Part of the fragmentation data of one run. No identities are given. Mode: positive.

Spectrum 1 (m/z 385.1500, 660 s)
77.0094 / 0.245
95.0904 / 0.280
103.9576 / 0.362
105.0671 / 0.234
125.0479 / 0.526
135.0848 / 0.374
137.9630 / 0.280
147.1175 / 0.280
149.0244 / 0.432
157.1015 / 0.327
167.0845 / 0.456
170.0954 / 0.362
197.1435 / 0.257
237.1374 / 0.234
239.1839 / 0.386
245.1794 / 0.421
257.1051 / 0.222
260.2018 / 0.619
263.0675 / 0.245
273.1335 / 0.456
281.2156 / 0.280
286.1341 / 0.350
327.1193 / 0.257
330.1852 / 0.257
335.2737 / 0.386
354.1525 / 0.280
370.1199 / 0.269
385.1480 / 1.000

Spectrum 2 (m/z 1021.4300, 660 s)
210.1209 / 0.056
385.1377 / 0.054
385.1506 / 0.066
414.2768 / 0.076
461.1563 / 0.050
483.1387 / 0.050
604.1609 / 0.052
633.2740 / 0.061
666.1417 / 0.076
673.7272 / 0.054
676.3979 / 0.054
715.6261 / 0.054
718.2731 / 0.054
762.4047 / 0.061
803.7841 / 0.067
824.2979 / 0.052
840.8828 / 0.137
866.8237 / 0.046
905.4205 / 0.050
951.3962 / 0.115
958.4058 / 0.059
969.9042 / 0.050
975.1509 / 0.048
987.4289 / 0.089
990.3911 / 0.046
993.1659 / 0.046
1003.4615 / 0.137
1021.4218 / 1.000

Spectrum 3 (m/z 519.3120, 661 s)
110.9806 / 0.099
163.1487 / 0.099
232.0736 / 0.110
253.0852 / 0.099
259.0978 / 0.120
269.1165 / 0.117
280.1430 / 0.146
301.0459 / 0.110
318.0305 / 0.142
343.1655 / 0.099
347.1417 / 0.310
355.0936 / 0.095
355.2604 / 0.274
357.0961 / 0.095
367.0887 / 0.099
369.0977 / 0.139
395.1282 / 0.161
397.1234 / 0.625
397.1398 / 1.000
398.1533 / 0.237
409.1513 / 0.120
415.2545 / 0.161
429.3660 / 0.139
438.1497 / 0.110
438.1703 / 0.402
456.1762 / 0.150
458.1154 / 0.102
459.2451 / 0.120

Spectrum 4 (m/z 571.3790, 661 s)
101.1003 / 0.316
133.0862 / 1.000
133.0935 / 0.434
135.0905 / 0.579
177.1154 / 0.342
178.1151 / 0.382
194.0940 / 0.395
232.1340 / 0.461
243.0915 / 0.579
277.1776 / 0.316
283.0258 / 0.382
283.0871 / 0.671
325.1718 / 0.434
357.1970 / 0.487
365.2436 / 0.303
372.1912 / 0.316
372.2405 / 0.303
385.1014 / 0.342
386.1747 / 0.316
393.1310 / 0.553
408.1881 / 0.408
429.3503 / 0.658
458.2681 / 0.408
505.3156 / 0.329
510.4314 / 0.421
516.2841 / 0.329
535.4348 / 0.684
553.3907 / 0.329

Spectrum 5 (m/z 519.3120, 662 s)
149.0966 / 0.096
160.0794 / 0.120
179.0730 / 0.108
190.9954 / 0.096
231.1109 / 0.096
250.1397 / 0.096
251.1555 / 0.156
260.1197 / 0.096
274.1214 / 0.100
274.1321 / 0.184
303.2289 / 0.104
311.0991 / 0.132
322.1650 / 0.104
330.1776 / 0.245
358.0884 / 0.140
367.0910 / 0.152
378.1769 / 0.144
378.3444 / 0.120
393.2500 / 0.116
395.1133 / 0.104
397.1229 / 0.356
397.1402 / 1.000
438.1544 / 0.156
459.1943 / 0.124
459.2098 / 0.096
471.1564 / 0.100
475.1338 / 0.144
502.2182 / 0.112

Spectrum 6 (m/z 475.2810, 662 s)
99.0854 / 0.212
107.9690 / 0.235
127.0734 / 0.117
144.0759 / 0.140
196.0173 / 0.123
212.1132 / 0.112
227.1107 / 0.117
243.0920 / 0.257
255.1484 / 0.224
272.1204 / 0.168
276.0598 / 0.117
279.1323 / 0.145
280.1032 / 0.157
295.0887 / 0.168
343.0872 / 0.117
343.1801 / 0.134
373.3026 / 0.123
377.2328 / 0.279
377.2595 / 0.112
394.1849 / 0.240
401.2441 / 0.117
403.1703 / 0.330
404.1839 / 0.117
407.2125 / 0.140
412.6969 / 0.157
447.1863 / 0.129
457.3354 / 1.000
467.4803 / 0.157

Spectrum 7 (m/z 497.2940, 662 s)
111.0752 / 0.178
137.1359 / 0.185
146.0871 / 0.193
160.0785 / 0.289
160.0865 / 0.347
219.0996 / 0.289
225.1647 / 0.311
243.1272 / 0.155
247.1692 / 0.178
255.0911 / 0.163
256.2679 / 1.000
266.1218 / 0.170
269.2460 / 0.948
269.2603 / 0.388
289.1322 / 0.163
296.2543 / 0.185
304.1174 / 0.155
330.1774 / 0.326
338.9661 / 0.193
382.2117 / 0.303
400.1546 / 0.200
415.1173 / 0.237
424.2103 / 0.178
426.1940 / 0.267
437.3080 / 0.193
457.2922 / 0.178
480.3165 / 0.178
482.1495 / 0.193

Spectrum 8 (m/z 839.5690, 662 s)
120.0434 / 0.028
160.0751 / 0.034
182.0889 / 0.019
443.2077 / 0.023
453.1760 / 0.028
453.1924 / 0.020
461.1540 / 0.025
479.2824 / 0.020
484.2032 / 0.024
484.2411 / 0.046
530.1998 / 0.027
530.3643 / 0.021
531.1755 / 0.020
537.2696 / 0.029
563.0457 / 0.020
584.2939 / 0.028
604.2770 / 0.044
638.9141 / 0.020
648.1359 / 0.020
653.4347 / 0.031
686.3309 / 0.038
698.0507 / 0.029
698.2053 / 0.022
720.3516 / 0.025
727.0407 / 0.025
729.3745 / 0.029
824.2514 / 0.030
839.5773 / 1.000

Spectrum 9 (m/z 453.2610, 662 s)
73.0266 / 0.500
83.0915 / 0.322
121.0967 / 0.500
121.1033 / 0.339
123.0436 / 0.290
135.1163 / 0.387
136.0443 / 0.468
173.1769 / 0.403
223.0384 / 0.419
224.1017 / 0.387
229.1153 / 0.419
233.1126 / 0.322
239.1545 / 0.500
247.0717 / 0.355
247.0958 / 0.290
310.1867 / 0.339
347.1446 / 0.484
353.2700 / 0.290
371.1650 / 0.290
372.1730 / 0.629
385.1746 / 0.677
391.2951 / 0.355
407.1811 / 0.339
413.2037 / 1.000
413.2373 / 0.387
425.1275 / 0.306

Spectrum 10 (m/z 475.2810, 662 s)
100.1134 / 0.366
105.0374 / 0.170
123.1192 / 0.179
124.0782 / 0.411
151.1534 / 0.214
181.1002 / 0.295
193.0776 / 0.250
212.0817 / 0.340
223.1285 / 0.295
235.1980 / 0.340
240.1031 / 0.179
242.0303 / 0.179
284.1099 / 0.598
316.2262 / 0.295
324.7843 / 0.277
341.2147 / 0.179
375.1900 / 0.205
376.1192 / 0.259
389.2752 / 0.348
391.2269 / 0.205
429.0958 / 0.295
434.2109 / 0.197
435.1700 / 0.214
445.1422 / 0.241
446.0715 / 0.259
454.3470 / 0.179
457.3275 / 1.000
457.3469 / 1.000

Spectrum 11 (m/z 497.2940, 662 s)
77.0375 / 0.171
145.0526 / 0.171
161.0805 / 0.196
161.1371 / 0.228
169.1065 / 0.171
189.0930 / 0.498
219.0992 / 0.196
241.2179 / 0.277
244.9472 / 0.196
251.1366 / 0.179
256.2581 / 0.277
256.2729 / 0.644
257.1107 / 0.171
269.2522 / 1.000
269.2675 / 0.228
281.1555 / 0.179
305.2364 / 0.212
313.1549 / 0.204
351.2702 / 0.481
377.2581 / 0.179
388.1931 / 0.612
423.1823 / 0.179
457.1943 / 0.179
457.2214 / 0.326
466.1765 / 0.228
479.1831 / 0.318
479.2646 / 0.612
481.2474 / 0.245

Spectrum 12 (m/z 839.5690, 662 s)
160.0739 / 0.028
259.1457 / 0.020
288.1354 / 0.013
311.2420 / 0.016
444.1611 / 0.015
456.1409 / 0.023
491.2671 / 0.016
521.1802 / 0.015
560.2534 / 0.015
570.2839 / 0.012
579.1183 / 0.012
596.1764 / 0.012
621.1713 / 0.012
628.1977 / 0.013
649.3834 / 0.017
654.4930 / 0.012
664.2550 / 0.020
680.2610 / 0.021
699.9439 / 0.012
710.3704 / 0.013
747.3320 / 0.017
748.4268 / 0.013
753.8315 / 0.020
775.3712 / 0.021
780.2815 / 0.015
802.1395 / 0.024
808.3246 / 0.021
839.5691 / 1.000

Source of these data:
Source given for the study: cover crops
Preparation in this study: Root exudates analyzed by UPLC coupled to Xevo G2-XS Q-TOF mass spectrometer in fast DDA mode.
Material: root exudate
Dataset: CoverCrop RootExudates LCMS/MS DDA
Repository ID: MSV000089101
